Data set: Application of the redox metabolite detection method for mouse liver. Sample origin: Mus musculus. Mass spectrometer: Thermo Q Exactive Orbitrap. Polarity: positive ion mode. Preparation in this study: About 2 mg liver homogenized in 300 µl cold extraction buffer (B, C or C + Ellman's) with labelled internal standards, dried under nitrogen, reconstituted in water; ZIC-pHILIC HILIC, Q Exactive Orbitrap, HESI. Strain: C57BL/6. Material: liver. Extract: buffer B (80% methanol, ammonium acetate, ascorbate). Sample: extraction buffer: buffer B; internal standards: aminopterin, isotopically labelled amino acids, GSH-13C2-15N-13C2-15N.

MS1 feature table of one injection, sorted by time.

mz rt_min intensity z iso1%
227.079 6.19 4.9e4 - -
117.946 6.19 4.7e4 - -
170.970 6.19 4.7e4 - -
614.483 6.19 4.7e4 - -
520.436 6.19 4.3e4 - -
239.103 6.19 4.2e4 - -
332.999 6.19 3.5e4 - -
96.044 6.19 3.2e4 - -
810.598 6.19 3.0e4 - -
168.138 6.19 2.4e4 - -
195.088 6.19 2.3e4 - -
234.144 6.21 1.4e5 - -
171.076 6.21 1.0e5 - -
176.139 6.21 7.3e4 - -
291.253 6.21 4.8e4 - -
189.039 6.21 4.5e4 - -
287.221 6.21 4.3e4 - -
218.139 6.21 4.3e4 - -
280.162 6.21 4.2e4 - -
118.067 6.21 4.1e4 - -
135.081 6.21 4.1e4 - -
169.122 6.21 3.9e4 - -
477.398 6.21 3.3e4 - -
539.162 6.21 2.5e4 - -
425.364 6.21 2.4e4 - -
81.045 6.21 2.4e4 - -
248.977 6.24 9.5e4 - -
243.053 6.24 5.3e4 - -
131.053 6.24 4.8e4 - -
364.136 6.24 4.1e4 - -
449.294 6.24 3.8e4 - -
905.833 6.24 3.4e4 - -
159.157 6.24 3.4e4 - -
172.141 6.24 3.4e4 - -
144.081 6.24 3.2e4 - -
180.102 6.24 2.5e4 - -
256.175 6.24 2.3e4 - -
118.121 6.26 1.0e5 - -
178.152 6.26 4.2e4 - -
166.107 6.26 3.7e4 - -
473.102 6.26 3.0e4 - -
200.201 6.29 2.2e4 - -
250.154 6.31 5.1e4 - -
284.331 6.31 2.9e4 - -
120.081 6.31 2.6e4 - -
316.175 6.34 7.4e4 - -
556.441 6.34 4.4e4 - -
355.116 6.34 3.2e4 - -
116.071 6.34 2.6e4 - -
654.566 6.34 2.2e4 - -
318.191 6.36 5.8e4 - -
400.305 6.36 4.9e4 - -
176.128 6.36 4.1e4 - -
319.136 6.36 3.6e4 - -
114.055 6.36 3.5e4 - -
198.113 6.36 3.3e4 - -
174.112 6.36 2.6e4 - -
140.107 6.36 2.2e4 - -
236.113 6.36 2.1e4 - -
109.101 6.39 2.3e4 - -
612.181 6.41 3.2e4 - -
159.138 6.41 2.8e4 - -
223.096 6.41 2.2e4 - -
218.113 6.44 5.9e4 - -
295.129 6.44 4.8e4 - -
159.076 6.44 4.3e4 - -
170.118 6.44 2.7e4 - -
326.378 6.44 2.6e4 - -
203.103 6.46 5.5e4 - -
111.092 6.46 2.1e4 - -
111.055 6.49 4.6e4 - -
154.086 6.49 3.4e4 - -
122.060 6.49 2.6e4 - -
422.338 6.51 3.7e4 - -
362.210 6.51 3.3e4 - -
306.191 6.51 2.9e4 - -
874.783 6.51 2.8e4 - -
317.149 6.51 2.4e4 - -
557.246 6.51 2.3e4 - -
464.144 6.51 2.3e4 - -
124.059 6.51 2.2e4 - -
372.319 6.51 2.2e4 - -
417.376 6.51 2.1e4 - -
550.217 6.51 1.8e4 - -
838.163 6.54 9.7e4 1 42
201.087 6.54 9.0e4 - -
244.093 6.54 8.8e4 - -
266.075 6.54 6.2e4 - -
236.059 6.54 3.5e4 - -
931.849 6.54 3.1e4 - -
404.236 6.54 3.1e4 - -
284.295 6.54 2.9e4 - -
103.956 6.54 2.7e4 - -
234.149 6.54 2.7e4 - -
191.128 6.54 2.0e4 - -
204.087 6.56 1.1e5 - -
191.103 6.56 5.2e4 - -
155.118 6.56 3.5e4 - -
163.079 6.56 2.9e4 - -
196.126 6.56 2.7e4 - -
